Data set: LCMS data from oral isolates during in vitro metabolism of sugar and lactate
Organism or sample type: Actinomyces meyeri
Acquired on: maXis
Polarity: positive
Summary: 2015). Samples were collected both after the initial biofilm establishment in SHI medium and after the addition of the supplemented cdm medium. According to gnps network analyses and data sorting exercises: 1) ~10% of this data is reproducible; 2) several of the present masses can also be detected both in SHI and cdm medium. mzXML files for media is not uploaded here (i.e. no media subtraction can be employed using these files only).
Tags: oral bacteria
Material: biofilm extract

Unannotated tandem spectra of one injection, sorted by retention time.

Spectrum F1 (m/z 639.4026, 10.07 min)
639.406 = 100 | 327.228 = 29 |
337.891 = 10 | 575.802 = 9 |
371.711 = 9 | 365.148 = 9 |
595.806 = 9 | 521.937 = 9 |
546.885 = 9 | 282.909 = 8 |
337.111 = 8 | 385.891 = 8 |
391.199 = 8 | 147.125 = 8 |
426.803 = 8 | 601.205 = 8 |
556.228 = 8 | 536.228 = 8 |
377.094 = 7 | 416.878 = 7 |
445.833 = 7 | 447.768 = 7 |
339.192 = 7 | 551.409 = 7 |
380.833 = 7 | 493.826 = 7 |
220.940 = 6 | 617.312 = 6 |
541.949 = 6 | 213.103 = 6 |
233.916 = 6 | 225.152 = 6 |
304.913 = 6 | 389.901 = 6 |
377.202 = 5 | 248.912 = 5

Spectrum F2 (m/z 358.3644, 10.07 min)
358.368 = 100 | 340.349 = 14 |
106.104 = 11 | 102.090 = 10 |
192.011 = 9 | 106.084 = 9 |
319.235 = 9 | 332.081 = 9 |
313.973 = 8 | 206.931 = 8 |
314.342 = 8 | 329.958 = 7 |
304.965 = 7 | 291.065 = 7 |
301.213 = 7 | 341.364 = 7 |
135.004 = 7 | 310.109 = 6 |
352.747 = 6 | 330.897 = 6 |
240.933 = 6 | 318.841 = 6 |
171.038 = 6 | 356.353 = 5 |
276.036 = 5

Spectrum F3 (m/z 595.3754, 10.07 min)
595.383 = 100 | 327.228 = 46 |
495.867 = 16 | 331.201 = 16 |
331.175 = 16 | 180.959 = 16 |
544.068 = 15 | 591.877 = 15 |
469.952 = 14 | 328.241 = 14 |
509.266 = 14 | 552.283 = 14 |
473.163 = 13 | 170.094 = 13 |
425.225 = 13 | 481.403 = 13 |
175.141 = 12 | 326.851 = 12 |
407.287 = 12 | 572.902 = 12 |
306.914 = 11 | 345.237 = 11 |
449.800 = 11 | 510.281 = 11 |
339.070 = 11 | 553.345 = 10 |
537.962 = 10 | 447.170 = 9 |
469.228 = 9 | 464.399 = 8 |
292.163 = 8 | 480.940 = 8 |
271.144 = 8 | 468.853 = 8 |
215.080 = 7 | 531.372 = 7

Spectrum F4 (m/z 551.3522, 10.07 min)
551.355 = 100 | 465.249 = 20 |
425.217 = 18 | 417.427 = 13 |
398.936 = 13 | 501.855 = 13 |
466.911 = 12 | 215.092 = 12 |
249.154 = 12 | 287.923 = 11 |
414.217 = 11 | 419.222 = 11 |
186.087 = 11 | 317.208 = 11 |
451.080 = 11 | 299.895 = 10 |
157.042 = 10 | 405.895 = 10 |
510.928 = 9 | 318.908 = 9 |
327.225 = 9 | 382.875 = 9 |
127.031 = 9 | 155.063 = 9 |
549.392 = 9 | 403.249 = 8 |
459.437 = 8 | 151.135 = 8 |
424.741 = 8 | 303.143 = 8 |
381.365 = 8 | 545.192 = 8 |
212.999 = 7 | 362.900 = 7 |
455.810 = 7 | 479.244 = 7

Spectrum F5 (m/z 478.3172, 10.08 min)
478.323 = 100 | 434.253 = 28 |
173.080 = 15 | 435.254 = 14 |
329.195 = 10 | 428.074 = 10 |
461.290 = 10 | 331.161 = 10 |
444.833 = 9 | 192.958 = 9 |
418.855 = 9 | 174.089 = 9 |
310.881 = 8 | 456.014 = 8 |
134.971 = 8 | 393.955 = 8 |
386.450 = 8 | 412.210 = 8 |
107.966 = 7 | 391.202 = 7 |
366.956 = 7 | 386.877 = 7 |
449.391 = 7 | 332.938 = 7 |
361.203 = 7 | 458.116 = 6 |
313.166 = 6 | 438.218 = 6 |
349.052 = 6 | 172.099 = 6 |
341.310 = 6 | 474.212 = 6 |
476.333 = 6 | 333.036 = 5 |
248.900 = 5 | 123.114 = 5

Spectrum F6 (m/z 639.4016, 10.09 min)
639.408 = 100 | 339.193 = 11 |
366.145 = 10 | 566.403 = 9 |
615.144 = 8 | 213.115 = 8 |
257.210 = 8 | 331.184 = 8 |
508.295 = 8 | 226.923 = 8 |
592.250 = 8 | 494.888 = 7 |
411.818 = 7 | 456.987 = 7 |
376.194 = 7 | 597.483 = 7 |
327.233 = 7 | 521.973 = 7 |
553.289 = 6 | 592.637 = 6 |
260.119 = 6 | 321.344 = 6 |
333.225 = 6 | 345.233 = 6 |
414.982 = 6 | 179.108 = 6 |
337.106 = 6 | 578.972 = 6 |
635.277 = 6 | 305.017 = 6 |
495.437 = 6 | 341.935 = 5 |
573.888 = 5 | 496.443 = 5 |
405.000 = 5 | 429.520 = 5

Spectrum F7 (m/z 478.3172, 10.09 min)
478.322 = 100 | 173.079 = 12 |
370.920 = 10 | 216.961 = 10 |
291.289 = 8 | 385.140 = 8 |
149.912 = 8 | 377.987 = 8 |
433.249 = 8 | 414.132 = 7 |
437.826 = 7 | 327.228 = 7 |
350.262 = 7 | 98.975 = 7 |
261.170 = 7 | 341.298 = 6 |
398.042 = 6 | 422.897 = 6 |
315.004 = 6 | 322.926 = 6 |
427.193 = 6 | 258.127 = 6 |
308.887 = 6 | 129.966 = 6 |
397.927 = 5 | 154.986 = 5 |
434.257 = 5 | 450.260 = 5 |
461.256 = 5 | 474.172 = 5 |
313.941 = 5 | 436.270 = 5 |
437.911 = 5 | 435.281 = 5 |
449.277 = 5 | 429.191 = 5

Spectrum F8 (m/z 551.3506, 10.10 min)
551.354 = 100 | 218.071 = 15 |
225.160 = 14 | 175.966 = 12 |
128.043 = 12 | 460.180 = 12 |
233.110 = 11 | 249.120 = 11 |
300.874 = 11 | 465.238 = 11 |
217.064 = 11 | 234.995 = 11 |
244.919 = 11 | 418.794 = 11 |
283.023 = 10 | 501.186 = 10 |
251.004 = 9 | 332.956 = 9 |
533.908 = 9 | 549.816 = 9 |
170.029 = 9 | 450.108 = 9 |
543.994 = 9 | 549.340 = 8 |
346.228 = 8 | 518.876 = 7 |
199.094 = 7 | 354.993 = 7 |
504.944 = 7 | 392.877 = 6 |
298.342 = 5 | 459.185 = 5 |
465.038 = 5

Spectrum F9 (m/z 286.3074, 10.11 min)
286.310 = 100 | 188.148 = 8 |
229.192 = 8 | 284.326 = 7 |
236.000 = 7 | 171.116 = 7 |
123.116 = 6 | 145.102 = 6 |
121.102 = 6 | 105.065 = 6 |
123.059 = 6 | 201.182 = 6 |
245.193 = 6 | 117.069 = 6 |
146.077 = 6 | 216.182 = 5 |
233.938 = 5 | 192.917 = 5 |
87.901 = 5 | 147.115 = 5 |
198.911 = 5 | 269.230 = 5 |
191.135 = 4 | 284.295 = 4 |
156.892 = 4 | 243.205 = 4 |
271.249 = 4 | 147.086 = 4 |
172.109 = 4 | 182.921 = 4 |
271.849 = 4 | 174.925 = 4 |
220.949 = 4 | 248.062 = 4 |
274.857 = 4 | 257.146 = 4

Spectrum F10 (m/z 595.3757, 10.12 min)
595.377 = 100 | 478.568 = 11 |
511.928 = 10 | 327.225 = 9 |
510.326 = 9 | 512.982 = 9 |
220.961 = 8 | 301.143 = 8 |
158.965 = 8 | 127.038 = 8 |
135.001 = 8 | 376.901 = 8 |
579.006 = 8 | 395.833 = 7 |
327.182 = 7 | 448.851 = 7 |
525.991 = 7 | 331.168 = 7 |
529.942 = 7 | 516.599 = 7 |
441.871 = 7 | 519.942 = 7 |
519.071 = 7 | 576.232 = 6 |
460.043 = 6 | 288.923 = 6 |
318.912 = 6 | 524.851 = 6 |
426.868 = 6 | 569.149 = 6 |
537.432 = 6 | 526.480 = 5 |
556.923 = 5 | 464.519 = 5 |
347.177 = 5 | 303.140 = 5

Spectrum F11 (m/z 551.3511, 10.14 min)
551.354 = 100 | 466.251 = 7 |
331.175 = 6 | 428.132 = 6 |
133.103 = 6 | 259.112 = 6 |
343.888 = 5 | 288.156 = 5 |
210.909 = 5 | 329.847 = 5 |
219.879 = 5 | 358.210 = 5 |
251.235 = 5 | 374.995 = 5 |
221.147 = 5 | 142.063 = 5 |
465.250 = 5 | 502.198 = 5 |
111.039 = 5 | 299.939 = 5 |
483.002 = 5 | 310.828 = 4 |
356.874 = 4 | 381.890 = 4 |
449.277 = 4 | 470.504 = 4 |
503.019 = 4 | 495.260 = 4 |
171.069 = 4 | 449.117 = 4 |
453.874 = 4 | 194.926 = 4 |
506.811 = 4 | 181.058 = 4 |
214.118 = 4 | 378.096 = 4

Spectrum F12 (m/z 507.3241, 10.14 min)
507.327 = 100 | 287.001 = 14 |
276.913 = 12 | 355.004 = 12 |
171.053 = 12 | 255.171 = 12 |
418.493 = 12 | 422.217 = 12 |
451.355 = 11 | 243.118 = 11 |
340.226 = 11 | 196.999 = 11 |
463.897 = 10 | 155.067 = 10 |
211.893 = 10 | 381.175 = 10 |
421.218 = 10 | 258.946 = 9 |
383.833 = 9 | 403.177 = 9 |
339.837 = 9 | 425.049 = 9 |
286.836 = 9 | 461.282 = 9 |
443.835 = 9 | 471.083 = 8 |
504.279 = 8 | 324.064 = 8 |
440.963 = 8 | 505.307 = 7 |
202.124 = 7 | 424.204 = 7 |
464.969 = 7 | 414.930 = 6 |
418.937 = 6 | 450.281 = 6

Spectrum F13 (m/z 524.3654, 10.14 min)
524.371 = 100 | 184.073 = 43 |
104.108 = 13 | 522.864 = 12 |
506.345 = 12 | 166.066 = 11 |
298.934 = 9 | 522.400 = 9 |
185.897 = 9 | 363.268 = 9 |
461.008 = 8 | 419.866 = 8 |
508.785 = 8 | 332.216 = 8 |
313.279 = 8 | 321.312 = 8 |
327.218 = 8 | 217.117 = 8 |
167.066 = 7 | 386.282 = 7 |
467.853 = 7 | 490.056 = 7 |
496.878 = 7 | 312.877 = 7 |
522.599 = 7 | 341.295 = 6 |
125.001 = 6 | 462.017 = 6 |
239.144 = 6 | 282.957 = 6 |
199.037 = 6 | 345.222 = 6 |
509.062 = 6 | 337.211 = 6 |
269.145 = 6 | 380.817 = 6

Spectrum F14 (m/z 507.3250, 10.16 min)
507.329 = 100 | 220.044 = 7 |
243.112 = 7 | 447.212 = 7 |
421.216 = 7 | 130.025 = 6 |
163.038 = 6 | 462.222 = 6 |
110.035 = 6 | 364.235 = 6 |
305.893 = 6 | 399.373 = 5 |
181.026 = 5 | 365.299 = 5 |
435.243 = 5 | 166.002 = 5 |
466.949 = 5 | 172.062 = 5 |
156.075 = 5 | 139.079 = 5 |
304.916 = 4 | 396.110 = 4 |
436.320 = 4 | 364.011 = 4 |
282.953 = 4 | 425.143 = 4 |
220.931 = 4 | 472.873 = 4 |
463.258 = 4 | 381.023 = 4 |
409.000 = 4 | 442.875 = 4 |
215.083 = 4 | 427.897 = 4 |
345.155 = 4 | 142.056 = 4

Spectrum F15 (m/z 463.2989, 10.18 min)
463.301 = 100 | 423.044 = 11 |
352.914 = 9 | 458.055 = 9 |
345.909 = 9 | 337.168 = 9 |
405.193 = 8 | 438.892 = 8 |
171.058 = 8 | 186.089 = 8 |
155.176 = 7 | 385.300 = 7 |
398.863 = 7 | 342.041 = 7 |
432.909 = 7 | 434.165 = 7 |
125.054 = 7 | 269.884 = 7 |
391.226 = 7 | 138.066 = 7 |
380.203 = 7 | 111.039 = 7 |
124.998 = 7 | 234.891 = 7 |
377.186 = 7 | 286.856 = 6 |
331.218 = 6 | 413.046 = 6 |
150.968 = 6 | 379.160 = 6 |
188.063 = 6 | 214.915 = 6 |
461.230 = 6 | 408.251 = 6 |
185.119 = 6 | 311.024 = 6

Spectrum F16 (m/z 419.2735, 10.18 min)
419.275 = 100 | 219.097 = 11 |
226.165 = 10 | 246.859 = 9 |
343.095 = 8 | 344.844 = 8 |
387.185 = 8 | 124.996 = 8 |
319.313 = 8 | 372.712 = 8 |
385.460 = 8 | 348.922 = 7 |
395.908 = 7 | 234.897 = 7 |
212.131 = 7 | 332.927 = 7 |
283.261 = 7 | 363.100 = 6 |
413.929 = 6 | 184.061 = 6 |
388.271 = 6 | 135.923 = 6 |
417.243 = 6 | 313.846 = 5 |
340.942 = 5 | 170.897 = 5 |
394.006 = 5 | 335.729 = 5 |
362.835 = 5 | 329.862 = 5 |
333.159 = 4 | 415.181 = 4 |
353.865 = 4 | 393.165 = 4 |
417.300 = 4 | 350.884 = 3

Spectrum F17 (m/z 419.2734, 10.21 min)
419.276 = 100 | 210.973 = 11 |
236.040 = 11 | 200.111 = 10 |
359.960 = 10 | 173.016 = 10 |
379.870 = 9 | 325.988 = 9 |
388.405 = 9 | 268.972 = 9 |
343.224 = 9 | 226.938 = 8 |
312.036 = 8 | 312.898 = 8 |
294.132 = 8 | 378.975 = 8 |
176.896 = 8 | 200.946 = 7 |
393.228 = 7 | 370.963 = 7 |
134.110 = 6 | 333.164 = 6 |
171.937 = 6 | 293.144 = 6 |
152.039 = 5 | 401.380 = 5 |
188.801 = 5 | 276.866 = 4 |
377.222 = 4 | 144.888 = 4 |
357.197 = 4

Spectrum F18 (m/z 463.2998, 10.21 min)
463.304 = 100 | 372.006 = 14 |
378.204 = 13 | 286.920 = 13 |
434.247 = 12 | 419.752 = 12 |
447.153 = 12 | 161.963 = 12 |
295.886 = 11 | 296.907 = 11 |
211.080 = 10 | 434.360 = 10 |
415.911 = 10 | 272.164 = 9 |
373.901 = 9 | 417.309 = 9 |
393.449 = 9 | 391.100 = 9 |
320.855 = 8 | 376.966 = 8 |
442.343 = 8 | 227.067 = 8 |
379.897 = 8 | 408.316 = 8 |
422.950 = 8 | 246.185 = 8 |
313.212 = 8 | 279.069 = 7 |
381.186 = 7 | 441.222 = 7 |
417.138 = 6 | 217.078 = 5 |
461.320 = 5 | 339.961 = 5 |
378.231 = 5 | 449.315 = 5

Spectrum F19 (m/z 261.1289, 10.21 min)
261.132 = 100 | 259.280 = 19 |
170.931 = 11 | 227.133 = 10 |
245.227 = 10 | 218.165 = 10 |
152.948 = 9 | 207.054 = 9 |
160.982 = 9 | 134.900 = 8 |
121.065 = 8 | 160.008 = 8 |
143.076 = 7 | 194.931 = 7 |
203.135 = 7 | 222.172 = 7 |
237.961 = 7 | 192.094 = 6 |
142.930 = 5

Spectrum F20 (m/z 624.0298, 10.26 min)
622.030 = 100 | 540.005 = 13 |
477.990 = 6 | 558.014 = 5 |
475.996 = 4 | 290.927 = 4 |
455.984 = 4 | 415.971 = 3 |
624.035 = 3 | 541.008 = 3 |
393.974 = 2 | 334.938 = 2 |
478.998 = 2 | 435.978 = 2 |
352.950 = 2 | 351.962 = 2 |
476.995 = 2 | 268.998 = 2 |
228.906 = 2 | 291.937 = 2 |
494.016 = 2 | 226.979 = 2 |
537.501 = 2 | 542.013 = 2 |
523.315 = 2 | 331.950 = 1 |
325.221 = 1 | 270.993 = 1 |
327.231 = 1 | 353.964 = 1 |
287.946 = 1 | 333.966 = 1 |
394.975 = 1 | 413.976 = 1 |
588.019 = 1 | 271.947 = 1

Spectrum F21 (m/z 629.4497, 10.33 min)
327.226 = 100 | 328.239 = 13 |
325.208 = 13 | 387.158 = 8 |
450.885 = 7 | 181.079 = 7 |
340.979 = 7 | 518.613 = 7 |
319.228 = 6 | 293.900 = 6 |
419.368 = 6 | 548.827 = 6 |
356.904 = 6 | 425.800 = 6 |
533.540 = 6 | 537.321 = 6 |
607.144 = 6 | 558.182 = 5 |
563.844 = 5 | 380.852 = 5 |
300.974 = 5 | 313.219 = 5 |
435.003 = 5 | 629.441 = 5 |
335.215 = 4 | 341.206 = 4 |
329.219 = 4 | 609.716 = 4 |
330.173 = 4 | 368.911 = 4 |
565.816 = 4 | 464.086 = 4 |
535.809 = 4 | 126.926 = 4 |
397.113 = 4 | 435.925 = 3

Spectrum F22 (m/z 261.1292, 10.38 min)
261.131 = 100 | 169.148 = 16 |
131.003 = 16 | 137.130 = 14 |
84.959 = 12 | 179.135 = 12 |
245.112 = 11 | 259.122 = 11 |
178.994 = 11 | 105.031 = 10 |
194.126 = 10 | 125.027 = 10 |
239.889 = 10 | 219.109 = 10 |
222.136 = 10 | 241.149 = 10 |
236.909 = 9 | 181.098 = 9 |
214.917 = 9 | 258.277 = 8 |
123.030 = 8 | 243.171 = 8 |
218.091 = 6

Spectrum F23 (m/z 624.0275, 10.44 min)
622.029 = 100 | 540.009 = 10 |
477.992 = 7 | 475.991 = 6 |
413.975 = 6 | 331.949 = 6 |
351.963 = 6 | 455.985 = 6 |
395.967 = 5 | 558.015 = 5 |
327.231 = 5 | 333.951 = 4 |
329.954 = 4 | 373.964 = 4 |
415.976 = 4 | 457.968 = 4 |
393.969 = 3 | 289.944 = 3 |
624.024 = 3 | 245.932 = 3 |
394.993 = 3 | 349.964 = 3 |
290.929 = 3 | 191.958 = 3 |
352.944 = 3 | 248.976 = 3 |
269.944 = 2 | 602.003 = 2 |
291.930 = 2 | 494.000 = 2 |
495.977 = 2 | 336.948 = 2 |
123.997 = 2 | 371.970 = 2 |
549.065 = 2 | 622.135 = 2

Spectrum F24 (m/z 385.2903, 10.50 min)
385.293 = 100 | 327.224 = 25 |
328.229 = 23 | 343.228 = 17 |
248.084 = 16 | 235.187 = 16 |
332.941 = 15 | 346.206 = 14 |
255.209 = 13 | 276.932 = 12 |
206.931 = 12 | 339.954 = 12 |
351.171 = 12 | 382.290 = 12 |
162.919 = 12 | 366.312 = 12 |
250.900 = 11 | 271.967 = 11 |
295.985 = 11 | 330.987 = 11 |
136.932 = 11 | 193.882 = 11 |
326.217 = 11 | 347.258 = 11 |
136.916 = 11 | 254.129 = 10 |
343.194 = 10 | 362.240 = 10 |
300.922 = 10 | 215.051 = 10 |
383.259 = 10 | 252.852 = 9 |
150.902 = 9 | 383.178 = 9 |
245.093 = 9 | 326.376 = 9

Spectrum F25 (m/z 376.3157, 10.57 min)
376.319 = 100 | 374.232 = 14 |
337.098 = 13 | 143.085 = 13 |
325.093 = 12 | 288.984 = 12 |
173.126 = 11 | 312.909 = 11 |
359.865 = 11 | 372.885 = 11 |
201.929 = 11 | 186.951 = 10 |
122.021 = 10 | 181.044 = 10 |
288.920 = 10 | 311.871 = 10 |
374.293 = 10 | 273.904 = 10 |
283.948 = 10 | 308.293 = 10 |
239.236 = 9 | 275.927 = 9 |
311.959 = 9 | 338.858 = 9 |
337.968 = 8 | 373.197 = 8 |
158.925 = 8 | 260.129 = 7 |
360.168 = 7 | 261.907 = 7 |
355.199 = 7

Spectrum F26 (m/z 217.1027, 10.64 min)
217.105 = 100 | 173.089 = 13 |
100.991 = 11 | 129.024 = 11 |
161.955 = 11 | 128.065 = 10 |
100.937 = 9 | 189.123 = 9 |
193.005 = 8 | 210.941 = 7 |
215.127 = 5

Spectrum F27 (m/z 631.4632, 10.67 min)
327.230 = 100 | 328.233 = 24 |
325.215 = 15 | 329.236 = 11 |
562.163 = 10 | 538.914 = 10 |
523.069 = 9 | 631.459 = 9 |
184.886 = 8 | 421.981 = 8 |
331.219 = 8 | 297.875 = 8 |
195.031 = 8 | 313.120 = 7 |
510.186 = 7 | 562.828 = 7 |
561.818 = 7 | 305.187 = 7 |
256.907 = 7 | 327.013 = 7 |
491.754 = 7 | 366.903 = 6 |
326.182 = 6 | 326.210 = 6 |
285.214 = 6 | 550.969 = 6 |
243.951 = 5 | 298.156 = 5 |
332.891 = 5 | 628.339 = 5 |
330.351 = 5 | 324.333 = 5 |
543.033 = 5 | 328.335 = 5 |
628.434 = 5 | 327.794 = 4

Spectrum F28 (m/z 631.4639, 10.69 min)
327.228 = 100 | 328.232 = 30 |
325.221 = 14 | 415.368 = 6 |
273.229 = 6 | 514.994 = 6 |
349.952 = 5 | 449.918 = 5 |
607.806 = 5 | 573.364 = 5 |
375.943 = 5 | 508.659 = 5 |
586.457 = 5 | 331.374 = 5 |
441.875 = 4 | 575.820 = 4 |
347.192 = 4 | 460.918 = 4 |
234.163 = 4 | 556.181 = 4 |
532.185 = 4 | 266.975 = 4 |
305.187 = 4 | 345.247 = 4 |
355.878 = 4 | 250.268 = 3 |
355.811 = 3 | 330.032 = 3 |
377.883 = 3 | 452.891 = 3 |
552.886 = 3 | 330.226 = 3 |
584.757 = 3 | 408.831 = 3 |
349.173 = 3 | 437.993 = 3

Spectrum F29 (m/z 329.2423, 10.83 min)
329.244 = 100 | 327.229 = 50 |
286.308 = 26 | 211.106 = 15 |
274.903 = 15 | 172.898 = 13 |
270.234 = 9 | 288.118 = 9 |
288.331 = 9 | 232.949 = 9 |
235.035 = 9 | 310.912 = 9 |
296.197 = 8 | 271.236 = 8 |
311.267 = 8 | 287.323 = 8 |
264.888 = 8 | 188.967 = 7 |
245.199 = 6 | 131.071 = 6 |
326.383 = 5

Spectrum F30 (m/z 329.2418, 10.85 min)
329.244 = 100 | 327.229 = 39 |
286.312 = 13 | 263.914 = 10 |
115.041 = 9 | 285.987 = 8 |
287.241 = 8 | 97.989 = 7 |
268.284 = 7 | 208.963 = 7 |
264.241 = 7 | 176.939 = 7 |
160.923 = 6 | 298.944 = 6 |
178.991 = 6 | 287.325 = 6 |
262.932 = 5 | 248.899 = 5 |
244.918 = 5 | 313.183 = 5

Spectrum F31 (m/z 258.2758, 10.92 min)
258.278 = 100 | 241.000 = 94 |
160.119 = 76 | 192.999 = 75 |
194.956 = 72 | 236.128 = 70 |
226.123 = 65 | 186.921 = 63 |
203.149 = 58 | 232.215 = 56 |
174.985 = 51 | 245.105 = 51 |
175.913 = 48 | 160.959 = 46 |
179.903 = 40 | 172.972 = 31 |
223.104 = 31 | 202.971 = 26

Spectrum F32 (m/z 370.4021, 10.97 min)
370.401 = 100 | 327.228 = 16 |
328.262 = 16 | 320.955 = 15 |
173.084 = 15 | 162.927 = 14 |
205.108 = 13 | 337.240 = 12 |
340.369 = 12 | 309.237 = 12 |
329.247 = 12 | 346.247 = 12 |
310.930 = 11 | 306.315 = 11 |
336.247 = 11 | 202.219 = 10 |
247.933 = 10 | 131.083 = 10 |
332.854 = 10 | 328.233 = 9 |
237.080 = 9 | 267.200 = 9 |
300.919 = 9 | 353.857 = 9 |
170.039 = 8 | 335.955 = 8 |
252.947 = 8 | 272.930 = 7 |
274.926 = 7

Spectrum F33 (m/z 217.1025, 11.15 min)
217.105 = 100 | 128.986 = 12 |
106.992 = 10 | 161.075 = 10 |
190.110 = 9 | 124.963 = 9 |
146.999 = 8 | 188.139 = 8 |
179.012 = 5

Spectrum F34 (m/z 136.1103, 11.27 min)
136.110 = 100 | 121.089 = 51 |
134.097 = 25 | 120.079 = 20 |
93.072 = 8 | 122.091 = 7 |
134.071 = 7 | 108.081 = 6 |
106.062 = 6 | 107.072 = 6 |
94.073 = 5 | 118.066 = 5 |
105.069 = 4 | 134.126 = 3

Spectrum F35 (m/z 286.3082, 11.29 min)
286.309 = 100 | 175.109 = 6 |
107.055 = 5 | 95.084 = 5 |
271.242 = 5 | 218.156 = 5 |
258.149 = 5 | 176.024 = 5 |
260.212 = 5 | 240.960 = 5 |
161.096 = 4 | 183.115 = 4 |
254.091 = 4 | 284.287 = 4 |
217.172 = 4 | 230.079 = 4 |
201.095 = 4 | 229.201 = 4 |
259.202 = 4 | 226.249 = 4 |
283.965 = 4 | 143.085 = 4 |
232.184 = 4 | 185.924 = 4 |
220.937 = 4 | 244.178 = 4 |
284.334 = 4 | 140.894 = 3 |
199.147 = 3 | 57.960 = 3 |
163.146 = 3 | 189.000 = 3 |
164.113 = 3 | 284.807 = 3

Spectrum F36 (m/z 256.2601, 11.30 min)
256.263 = 100 | 235.059 = 10 |
188.093 = 8 | 215.921 = 7 |
219.000 = 7 | 195.922 = 7 |
223.066 = 6 | 153.089 = 6 |
184.096 = 6 | 130.891 = 5 |
196.971 = 5 | 214.916 = 4 |
237.218 = 4 | 149.043 = 3

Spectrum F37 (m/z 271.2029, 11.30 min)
271.203 = 100 | 169.102 = 27 |
145.097 = 26 | 229.216 = 22 |
143.086 = 16 | 155.084 = 16 |
269.231 = 14 | 212.148 = 12 |
157.100 = 11 | 105.072 = 11 |
117.071 = 10 | 227.097 = 10 |
103.055 = 10 | 160.121 = 10 |
101.953 = 9 | 213.158 = 9 |
150.094 = 9 | 152.056 = 9 |
209.127 = 9 | 214.914 = 9 |
109.099 = 8 | 131.106 = 8 |
127.018 = 8 | 210.133 = 8 |
170.106 = 7 | 211.916 = 7 |
131.083 = 7 | 190.959 = 7 |
227.190 = 7 | 230.952 = 7 |
253.197 = 7 | 129.072 = 7 |
159.113 = 7 | 197.191 = 7 |
188.921 = 6 | 171.114 = 6

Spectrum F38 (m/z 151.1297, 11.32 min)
135.104 = 100 | 134.096 = 31 |
151.130 = 14 | 136.108 = 14 |
120.079 = 12 | 121.084 = 2 |
106.065 = 2 | 119.073 = 1

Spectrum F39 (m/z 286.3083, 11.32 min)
286.309 = 100 | 157.886 = 7 |
284.284 = 7 | 131.110 = 7 |
194.970 = 6 | 215.177 = 6 |
203.183 = 6 | 243.236 = 6 |
175.114 = 5 | 211.147 = 5 |
158.001 = 5 | 268.307 = 5 |
161.100 = 5 | 95.084 = 5 |
171.025 = 5 | 271.249 = 5 |
249.104 = 5 | 200.100 = 4 |
201.889 = 4 | 203.147 = 4 |
164.960 = 4 | 267.213 = 4 |
151.108 = 4 | 269.230 = 4 |
267.174 = 4 | 110.100 = 4 |
284.334 = 3 | 260.932 = 3 |
185.127 = 3 | 242.945 = 3 |
201.949 = 3

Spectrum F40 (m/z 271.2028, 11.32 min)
271.205 = 100 | 157.100 = 41 |
169.101 = 33 | 145.103 = 25 |
171.117 = 25 | 128.062 = 21 |
215.148 = 17 | 211.902 = 17 |
143.083 = 17 | 172.123 = 17 |
156.098 = 16 | 158.958 = 16 |
211.152 = 16 | 158.098 = 15 |
165.170 = 15 | 129.070 = 14 |
142.075 = 14 | 155.083 = 14 |
95.084 = 14 | 182.105 = 14 |
179.082 = 14 | 227.184 = 14 |
229.221 = 14 | 186.145 = 13 |
263.081 = 13 | 141.069 = 13 |
197.127 = 13 | 247.223 = 13 |
146.105 = 13 | 154.078 = 13 |
159.115 = 13 | 209.136 = 13 |
109.102 = 13 | 269.246 = 12 |
195.114 = 12 | 105.075 = 12
